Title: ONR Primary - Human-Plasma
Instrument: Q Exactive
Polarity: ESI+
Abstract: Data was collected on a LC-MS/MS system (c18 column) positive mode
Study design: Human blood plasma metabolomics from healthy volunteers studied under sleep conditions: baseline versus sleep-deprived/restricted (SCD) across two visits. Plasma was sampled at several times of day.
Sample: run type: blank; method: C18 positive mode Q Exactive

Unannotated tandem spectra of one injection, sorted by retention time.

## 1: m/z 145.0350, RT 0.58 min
84.960  159 / 97.007  107 / 102.970  30 / 104.008  15 / 120.024  10 / 120.980  10 / 121.966  50 / 122.019  1000 / 123.022  12

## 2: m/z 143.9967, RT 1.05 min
56.965  12 / 71.952  11 / 78.997  14 / 84.960  1000 / 97.008  156 / 102.013  17 / 102.948  11 / 102.970  214 / 120.024  390 / 120.981  121 / 121.966  30 / 122.019  445 / 138.991  13 / 143.996  10

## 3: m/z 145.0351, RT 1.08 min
84.960  162 / 97.008  129 / 102.970  44 / 104.009  11 / 120.981  15 / 121.966  40 / 122.019  1000

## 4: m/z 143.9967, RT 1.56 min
56.965  37 / 71.952  15 / 78.997  12 / 84.960  1000 / 97.008  164 / 102.013  16 / 102.970  246 / 120.024  368 / 120.981  111 / 121.966  38 / 122.019  500 / 125.986  12 / 138.991  11

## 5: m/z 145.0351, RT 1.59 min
78.997  15 / 84.960  164 / 97.008  110 / 102.970  51 / 104.008  33 / 120.023  11 / 120.981  14 / 121.966  50 / 122.019  1000 / 123.022  17

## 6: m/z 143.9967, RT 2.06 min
56.965  21 / 60.987  10 / 71.952  12 / 78.997  46 / 84.960  1000 / 97.008  204 / 98.096  14 / 102.013  38 / 102.970  243 / 104.009  12 / 120.023  534 / 120.981  104 / 121.027  10 / 121.966  51 / 122.019  652 / 125.986  14 / 138.992  13

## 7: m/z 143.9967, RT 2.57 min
56.965  21 / 60.958  50 / 60.987  11 / 71.952  12 / 78.997  50 / 79.018  24 / 84.960  1000 / 88.023  14 / 97.008  272 / 97.064  15 / 98.096  14 / 102.013  41 / 102.948  12 / 102.970  237 / 106.949  10 / 120.024  648 / 120.981  124 / 121.027  12 / 121.966  79 / 122.019  890 / 135.007  13

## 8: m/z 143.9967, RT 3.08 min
56.965  24 / 60.958  24 / 62.930  14 / 71.952  11 / 78.997  52 / 79.018  59 / 84.960  1000 / 88.023  47 / 97.007  289 / 102.013  43 / 102.970  269 / 120.023  552 / 120.965  13 / 120.981  99 / 121.027  16 / 121.966  85 / 122.019  984 / 134.012  18 / 143.998  15

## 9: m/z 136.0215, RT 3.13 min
51.064  20 / 66.998  16 / 87.879  17 / 88.000  20 / 91.054  48 / 93.070  32 / 107.085  39 / 109.065  23 / 121.089  22 / 136.021  1000

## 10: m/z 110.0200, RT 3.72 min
55.055  40 / 65.039  21 / 67.055  212 / 69.070  26 / 77.999  92 / 81.070  45 / 87.004  1000 / 93.070  31 / 96.009  152 / 97.010  25

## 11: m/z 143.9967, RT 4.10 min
56.965  20 / 60.958  92 / 70.013  19 / 78.997  25 / 79.018  166 / 84.960  659 / 88.023  151 / 90.101  12 / 97.007  214 / 98.097  12 / 102.013  23 / 102.970  195 / 120.023  497 / 120.981  95 / 121.966  163 / 122.019  1000 / 134.012  14

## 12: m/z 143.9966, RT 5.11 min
56.965  65 / 60.958  100 / 62.929  163 / 69.002  14 / 78.997  18 / 79.018  251 / 84.960  657 / 88.023  220 / 97.007  144 / 102.970  158 / 103.955  109 / 120.023  296 / 120.965  111 / 120.981  74 / 121.966  886 / 122.019  1000

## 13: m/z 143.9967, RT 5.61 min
56.965  65 / 60.958  107 / 62.929  228 / 70.013  19 / 70.893  14 / 78.098  16 / 78.997  19 / 79.018  387 / 84.960  489 / 88.023  261 / 97.008  116 / 102.970  99 / 103.955  93 / 120.024  276 / 120.965  80 / 120.980  30 / 121.966  1000 / 122.019  792

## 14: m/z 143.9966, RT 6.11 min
56.965  62 / 60.958  67 / 62.929  162 / 67.963  12 / 70.013  64 / 79.018  496 / 84.960  364 / 88.023  335 / 97.008  67 / 97.028  19 / 102.970  76 / 103.955  110 / 120.023  121 / 120.965  106 / 120.981  33 / 121.966  1000 / 122.019  554

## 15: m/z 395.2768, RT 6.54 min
80.948  106 / 201.163  59 / 395.277  1000

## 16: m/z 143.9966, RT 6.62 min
56.965  32 / 60.958  79 / 61.928  18 / 62.929  193 / 70.013  25 / 79.018  316 / 84.960  302 / 86.924  15 / 88.023  180 / 97.008  32 / 102.970  79 / 103.955  88 / 119.968  18 / 120.023  81 / 120.965  109 / 121.966  1000 / 122.019  357

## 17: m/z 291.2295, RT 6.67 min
81.070  105 / 93.070  109 / 95.085  80 / 107.086  83 / 110.904  66 / 121.101  170 / 147.117  73 / 291.229  1000

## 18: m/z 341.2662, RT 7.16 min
58.075  41 / 81.070  59 / 93.037  105 / 117.912  49 / 299.236  56 / 341.266  1000

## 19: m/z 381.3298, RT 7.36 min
80.948  106 / 129.048  279 / 145.043  134 / 167.159  64 / 195.959  64 / 196.820  67 / 291.146  69 / 341.006  65 / 381.330  1000

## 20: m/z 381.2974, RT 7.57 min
80.948  351 / 104.015  234 / 122.159  285 / 129.048  445 / 145.043  1000

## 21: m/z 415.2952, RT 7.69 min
72.009  41 / 78.947  42 / 80.892  38 / 81.959  43 / 82.998  40 / 147.814  38 / 376.319  1000 / 377.322  594 / 378.323  184

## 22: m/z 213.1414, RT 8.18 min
88.076  55 / 89.906  22 / 90.903  108 / 95.085  14 / 121.957  15 / 129.048  19 / 130.933  20 / 131.930  417 / 145.042  63 / 148.943  94 / 149.940  1000 / 167.951  31 / 172.956  30 / 195.131  27 / 213.142  162

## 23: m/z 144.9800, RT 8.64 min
62.929  199 / 103.955  109 / 120.965  15 / 121.966  1000 / 144.982  33

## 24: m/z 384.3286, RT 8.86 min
61.028  51 / 80.948  243 / 82.945  54 / 92.053  84 / 152.135  90 / 384.329  1000

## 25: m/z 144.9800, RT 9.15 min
62.929  215 / 103.955  102 / 120.965  33 / 121.966  1000 / 144.982  33

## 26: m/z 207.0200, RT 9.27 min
115.964  1000 / 116.972  68 / 133.975  334 / 156.990  19 / 165.991  53 / 184.001  113

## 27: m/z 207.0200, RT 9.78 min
102.956  10 / 115.964  1000 / 116.972  45 / 133.975  406 / 156.991  53 / 165.990  57 / 184.001  120

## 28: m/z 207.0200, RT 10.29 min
115.964  1000 / 116.972  41 / 133.975  419 / 156.991  49 / 165.991  80 / 184.001  135

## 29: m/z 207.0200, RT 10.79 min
115.964  1000 / 116.972  70 / 133.975  377 / 138.980  13 / 156.991  43 / 165.990  41 / 184.001  106

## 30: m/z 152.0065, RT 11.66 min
70.892  28 / 78.999  56 / 88.004  1000 / 89.002  127 / 97.009  681 / 98.007  123 / 100.014  230 / 101.113  27 / 106.015  30 / 111.020  63 / 115.964  237 / 133.974  124 / 138.980  119

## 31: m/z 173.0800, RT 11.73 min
90.893  27 / 90.903  133 / 118.967  42 / 131.929  46 / 146.071  40 / 149.940  209 / 173.079  1000

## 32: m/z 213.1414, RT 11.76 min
55.055  12 / 60.045  9 / 83.086  12 / 90.903  59 / 91.054  15 / 93.070  9 / 111.081  11 / 113.017  12 / 129.048  287 / 131.027  83 / 131.930  184 / 145.043  350 / 147.022  16 / 148.944  16 / 149.940  534 / 152.107  11 / 167.951  44 / 170.190  14 / 172.956  23 / 179.100  73 / 195.131  187 / 197.110  105 / 213.142  1000

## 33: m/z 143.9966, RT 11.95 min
56.965  94 / 59.931  10 / 60.958  88 / 61.928  61 / 62.929  166 / 70.013  85 / 79.018  686 / 80.016  10 / 81.014  20 / 84.960  493 / 88.023  483 / 97.008  63 / 97.028  12 / 102.970  139 / 103.956  95 / 116.972  42 / 118.967  35 / 119.968  45 / 120.023  100 / 120.965  299 / 120.980  59 / 121.966  1000 / 122.019  401 / 134.012  21

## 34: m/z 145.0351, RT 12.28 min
62.929  52 / 78.997  21 / 84.960  108 / 97.008  100 / 102.970  23 / 103.955  24 / 104.008  24 / 121.966  266 / 122.019  1000 / 123.023  19 / 145.035  18
